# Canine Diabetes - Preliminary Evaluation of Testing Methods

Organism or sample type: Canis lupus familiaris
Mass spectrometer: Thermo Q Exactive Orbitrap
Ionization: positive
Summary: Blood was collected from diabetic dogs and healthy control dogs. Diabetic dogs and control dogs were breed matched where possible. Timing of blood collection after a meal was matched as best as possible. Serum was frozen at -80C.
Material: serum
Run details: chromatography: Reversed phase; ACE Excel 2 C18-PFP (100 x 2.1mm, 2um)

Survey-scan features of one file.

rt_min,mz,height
7.75,95.0438,1.8e5
7.75,218.9838,9.5e4
7.76,295.1283,9.3e5
7.76,226.1044,1.8e5
7.76,129.0909,1.2e5
7.76,289.1621,1.1e5
7.76,223.0936,9.9e4
7.76,267.1798,9.0e4
7.76,198.2086,8.3e4
7.76,97.5338,8.1e4
7.78,273.1225,1.4e5
7.78,90.5481,1.1e5
7.78,73.5317,1.1e5
7.79,83.5169,2.0e5
7.79,138.5544,1.2e5
7.80,97.9913,5.6e5
7.80,214.0857,5.4e5
7.80,279.6856,2.1e5
7.81,158.0962,5.8e5
7.81,79.0178,4.5e5
7.83,175.1074,2.3e5
7.83,132.1017,2.1e5
7.84,244.1538,8.8e5
7.84,216.1014,2.8e5
7.84,127.0753,1.6e5
7.84,221.1694,1.3e5
7.86,432.2798,7.0e5
7.86,82.0221,5.4e5
7.86,141.0438,1.8e5
7.86,437.2349,1.5e5
7.86,73.5316,1.3e5
7.86,227.1274,9.1e4
7.86,143.0699,7.7e4
7.87,185.1281,3.7e5
7.87,209.0781,2.8e5
7.87,169.0857,2.6e5
7.87,267.1195,2.1e5
7.87,77.9985,1.6e5
7.87,278.1379,1.5e5
7.87,204.1225,1.4e5
7.87,232.1537,8.7e4
7.88,204.0651,4.7e5
7.88,79.0178,4.3e5
7.88,172.0963,2.3e5
7.88,114.0914,2.2e5
7.88,160.0966,2.0e5
7.88,130.5088,1.5e5
7.88,140.5515,8.6e4
7.89,183.1012,1.6e5
7.89,91.5045,8.0e4
7.89,281.1354,7.8e4
7.91,223.0935,1.0e5
7.91,239.1248,7.5e4
7.92,208.0599,3.3e5
7.92,164.5336,1.3e5
7.92,83.5358,8.1e4
7.93,216.1378,8.7e5
7.93,245.1854,7.1e5
7.93,199.9871,6.4e5
7.93,90.5066,1.6e5
7.96,328.2320,1.2e5
7.96,265.1176,1.1e5
7.97,305.0947,4.4e5
7.97,192.1048,4.4e5
7.97,267.1197,2.5e5
7.97,337.0886,1.6e5
7.97,77.9985,1.4e5
7.98,263.1020,8.4e5
7.98,476.3059,6.2e5
7.98,176.0373,4.0e5
7.98,79.0178,3.7e5
7.98,224.0404,2.6e5
7.98,222.1119,1.1e5
7.99,97.5144,3.1e5
7.99,321.0898,1.1e5
8.01,102.0062,2.4e5
8.01,83.5168,2.1e5
8.01,136.1119,1.8e5
8.01,199.0940,8.4e4
8.02,155.1176,4.0e5
8.02,227.1272,1.2e5
8.02,279.1724,7.9e4
8.03,278.1379,4.2e5
8.03,197.0781,1.8e5
8.03,275.1054,1.3e5
8.05,156.1016,8.8e5
8.05,132.1017,4.0e5
8.05,168.0729,3.7e5
8.05,461.1913,2.1e5
8.05,200.1065,2.0e5
8.05,86.0962,1.5e5
8.05,156.5649,1.3e5
8.05,239.0885,1.0e5
8.05,99.0442,9.7e4
8.06,149.0231,2.7e5
8.06,144.0204,1.1e5
8.06,123.0402,1.0e5
8.07,114.0733,1.1e5
8.07,293.1902,1.0e5
8.07,309.1300,8.7e4
8.09,275.1382,4.7e5
8.09,245.1854,2.6e5
8.09,77.9985,1.6e5
8.09,127.1115,1.2e5
8.09,253.1403,1.2e5
8.09,73.5316,1.1e5
8.09,271.1147,9.6e4
8.10,160.0965,5.6e5
8.10,79.0178,4.5e5
8.10,520.3319,3.0e5
8.10,140.5518,2.4e5
8.10,114.0913,2.2e5
8.10,269.1354,1.7e5
8.10,161.0651,1.6e5
8.10,149.5570,1.0e5
8.10,142.0860,1.0e5
8.10,253.1047,7.3e4
8.11,171.0914,8.4e5
8.11,169.0757,5.1e5
8.11,173.1071,4.6e5
8.11,146.0929,3.7e5
8.11,169.0519,2.5e5
8.11,124.0756,1.7e5
8.11,189.5649,1.5e5
8.11,342.0755,1.2e5
8.11,316.2110,1.0e5
8.11,297.1307,7.5e4
8.11,372.2586,7.5e4
8.11,108.5365,7.5e4
8.11,173.0803,7.4e4
8.12,329.1563,2.9e5
8.12,125.0960,1.3e5
8.12,281.1353,1.2e5
8.12,268.1517,1.1e5
8.12,249.7441,9.3e4
8.13,79.0178,3.5e5
8.13,442.2655,1.6e5
8.13,219.1120,1.4e5
8.13,330.2028,9.5e4
8.15,166.0861,2.6e5
8.15,249.4936,1.6e5
8.16,169.0856,2.3e5
8.16,147.0306,1.7e5
8.16,241.0941,1.5e5
8.17,211.1435,1.9e5
8.17,308.1155,7.5e4
8.19,299.1382,5.8e5
8.19,747.8568,2.0e5
8.19,192.0650,7.9e4
8.20,99.0138,2.7e5
8.20,267.1196,2.6e5
8.20,249.2427,2.4e5
8.20,289.1176,2.1e5
8.20,248.2215,1.2e5
8.20,283.1145,1.1e5
8.21,234.0577,4.3e5
8.21,295.1503,1.6e5
8.21,211.0937,1.6e5
8.21,470.2449,1.5e5
8.21,469.9941,1.3e5
8.21,626.3223,1.0e5
8.22,329.1558,1.1e5
8.23,156.5649,8.7e5
8.23,148.0614,5.9e5
8.23,170.1172,5.7e5
8.23,188.1277,5.4e5
8.23,196.0940,4.3e5
8.23,253.0852,3.6e5
8.23,210.1096,3.0e5
8.23,139.5709,2.0e5
8.23,136.0517,1.9e5
8.23,155.5457,1.9e5
8.23,127.0464,1.8e5
8.23,269.1355,1.8e5
8.23,193.0855,1.2e5
8.23,73.5316,1.1e5
8.23,149.5561,9.4e4
8.25,313.1613,1.0e5
8.25,120.0554,9.2e4
8.27,285.1589,4.6e5
8.27,157.5440,2.5e5
8.27,265.1042,1.4e5
8.27,168.0653,1.3e5
8.27,137.0308,8.5e4
8.27,334.0157,8.1e4
8.29,102.0053,2.2e5
8.29,77.9985,1.7e5
8.29,307.1410,7.4e4
8.30,342.2476,1.4e5
8.30,82.0192,1.1e5
8.30,347.2031,8.4e4
8.30,116.1067,8.2e4
8.31,82.0221,6.2e5
8.31,79.0178,3.4e5
8.31,227.0810,2.7e5
8.31,83.5169,2.3e5
8.31,90.5068,1.9e5
8.31,334.1390,1.8e5
8.33,192.1014,2.2e5
8.33,231.1222,1.3e5
8.34,271.1146,4.3e5
8.34,137.1322,1.6e5
8.34,204.1226,1.5e5
8.34,440.2222,1.0e5
8.34,313.1616,8.9e4
8.35,73.5316,1.2e5
8.35,88.5090,9.0e4
8.35,283.1511,7.7e4
8.37,234.1310,3.4e5
8.37,231.1122,1.6e5
8.37,171.0053,1.4e5
8.37,269.1357,1.1e5
8.37,186.1119,1.0e5
8.37,91.5045,8.6e4
8.38,209.1143,3.4e5
8.38,180.0804,2.7e5
8.38,169.1219,1.8e5
8.38,266.1377,1.6e5
8.38,150.1274,1.4e5
8.38,151.1114,1.1e5
8.38,155.5045,9.6e4
8.38,283.1147,8.0e4
8.39,248.0733,4.1e5
8.39,168.1092,1.4e5
8.39,235.0934,1.3e5
8.39,290.1591,1.1e5
8.39,295.1505,7.8e4
8.40,172.1328,6.2e5
8.40,295.1145,3.5e5
8.40,251.1847,2.6e5
8.40,155.1063,1.2e5
8.42,169.0756,7.4e5
8.42,273.1665,3.2e5
8.42,83.5169,1.9e5
8.42,90.5066,1.6e5
8.42,205.0968,1.4e5
8.42,265.1041,1.1e5
8.42,279.1580,8.1e4
8.42,187.0962,7.5e4
8.43,271.1146,4.0e5
8.43,204.1226,2.4e5
8.43,77.9985,1.5e5
8.43,209.0915,1.5e5
8.43,386.2737,1.1e5
8.43,166.0860,9.2e4
8.43,255.1200,9.0e4
8.44,133.0646,5.4e5
8.44,153.5778,3.9e5
8.44,192.0651,3.9e5
8.45,163.5456,9.4e5
8.45,79.0178,3.6e5
8.45,130.0496,3.0e5
8.45,164.0736,2.5e5
8.45,147.0472,1.8e5
8.45,152.0376,1.6e5
8.45,118.0683,1.5e5
8.45,143.0324,1.3e5
8.45,160.0788,1.1e5
8.45,82.5184,7.9e4
8.47,83.5169,2.3e5
8.47,355.0738,1.1e5
8.47,128.1069,1.1e5
8.49,82.0221,6.1e5
8.49,270.0787,4.5e5
8.49,317.1488,4.0e5
8.49,207.1586,2.5e5
8.49,229.1406,2.3e5
8.49,174.0912,1.1e5
8.51,116.0341,6.3e5
8.51,88.0393,4.7e5
8.51,127.5259,4.5e5
8.51,170.0339,3.0e5
8.51,459.2559,1.4e5
8.51,254.0445,1.3e5
8.52,129.0076,6.6e5
8.52,132.0291,5.7e5
8.52,150.0226,5.3e5
8.52,160.0238,3.7e5
8.52,283.1146,3.3e5
8.52,313.0699,2.9e5
8.52,213.0178,2.5e5
8.52,186.1120,1.8e5
8.52,139.0751,1.1e5
8.52,278.1592,9.8e4
8.52,329.1564,9.4e4
8.52,341.1559,9.3e4
8.53,363.2368,1.6e5
8.53,285.1307,1.3e5
8.53,430.3000,7.9e4
8.56,157.0857,4.5e5
8.56,175.0961,2.3e5
8.56,90.5068,1.7e5
8.56,148.5534,1.5e5
8.56,168.5649,1.5e5
8.56,90.5488,1.0e5
8.56,301.1533,9.0e4
8.56,254.0694,8.8e4
8.56,123.0450,7.7e4
8.56,136.5437,7.5e4
8.57,142.1225,1.2e5
8.57,235.0936,1.0e5
8.57,213.1117,9.9e4
8.57,102.1411,7.3e4
8.59,222.1120,3.0e5
8.59,258.1696,7.3e4
8.60,313.1613,1.5e5
8.60,295.1145,1.4e5
8.62,138.0548,9.5e5
8.62,120.0443,7.6e5
8.65,271.1146,4.0e5
8.65,186.0184,1.7e5
8.65,356.2636,8.5e4
8.66,194.0807,2.2e5
8.66,149.0448,7.6e4
8.68,329.1562,2.5e5
8.69,139.0517,8.8e5
8.69,164.5584,2.6e5
8.69,283.1147,2.2e5
8.69,73.5316,1.3e5
8.69,271.1517,7.3e4
8.70,363.2368,6.3e5
8.70,196.0963,1.2e5
8.72,221.6087,2.9e5
8.72,95.0438,2.5e5
8.72,241.1044,1.4e5
8.72,201.0956,1.1e5
8.72,385.2188,9.7e4
8.72,285.1307,7.8e4
8.73,82.0221,6.8e5
8.73,169.0857,2.9e5
8.73,90.5068,2.0e5
8.73,90.0086,8.8e4
8.74,102.0076,2.4e5
8.74,109.0416,2.3e5
8.74,83.5169,2.2e5
8.74,167.5570,9.1e4
8.74,238.1138,8.6e4
8.76,79.0178,3.5e5
8.76,188.1276,1.3e5
8.76,400.2895,1.0e5
8.77,142.0699,9.5e5
8.77,89.0598,4.4e5
8.77,164.5518,4.3e5
8.77,144.0386,3.4e5
8.77,208.1903,3.1e5
8.77,166.0861,2.7e5
8.77,171.1011,2.6e5
8.77,130.5620,2.5e5
8.77,142.1225,2.2e5
8.77,111.0803,2.1e5
8.77,194.1747,2.0e5
8.77,120.0807,2.0e5
8.77,121.5567,2.0e5
8.77,162.0911,1.9e5
8.77,130.0860,1.8e5
8.77,153.0908,1.5e5
8.77,247.0848,1.1e5
8.77,101.0961,1.1e5
8.77,142.5716,1.1e5
8.78,316.2110,1.2e5
8.78,217.1331,9.9e4
8.80,140.0542,1.5e5
8.80,281.0583,8.9e4
8.81,146.0598,8.1e4
8.82,139.0177,7.5e5
8.82,106.0288,2.0e5
8.83,329.1562,2.6e5
8.83,313.1615,1.4e5
8.83,183.1011,1.3e5
8.83,88.5091,9.7e4
8.83,163.0455,7.7e4
8.85,82.0221,5.7e5
8.85,102.0066,3.0e5
8.85,197.1150,1.1e5
8.85,444.3159,1.0e5
8.86,251.1249,1.5e5
8.86,202.1434,1.4e5
8.86,211.1323,9.3e4
8.87,233.0914,7.9e5
8.87,179.0634,3.3e5
8.89,245.1377,3.1e5
8.89,171.5644,1.6e5
8.90,238.1066,3.8e5
8.90,83.5169,2.0e5
8.91,217.1065,6.5e5
8.91,234.1330,2.1e5
8.91,169.0569,1.1e5
8.91,341.1562,1.1e5
8.91,90.5481,9.7e4
8.91,88.5090,8.6e4
8.91,293.1351,7.7e4
8.93,271.1145,4.5e5
8.93,363.2366,1.9e5
8.93,345.2265,8.6e4
8.94,253.1766,2.2e5
8.94,326.2528,1.3e5
8.94,177.1635,1.1e5
8.94,488.3422,9.2e4
8.94,280.1747,8.0e4
8.95,82.0221,5.9e5
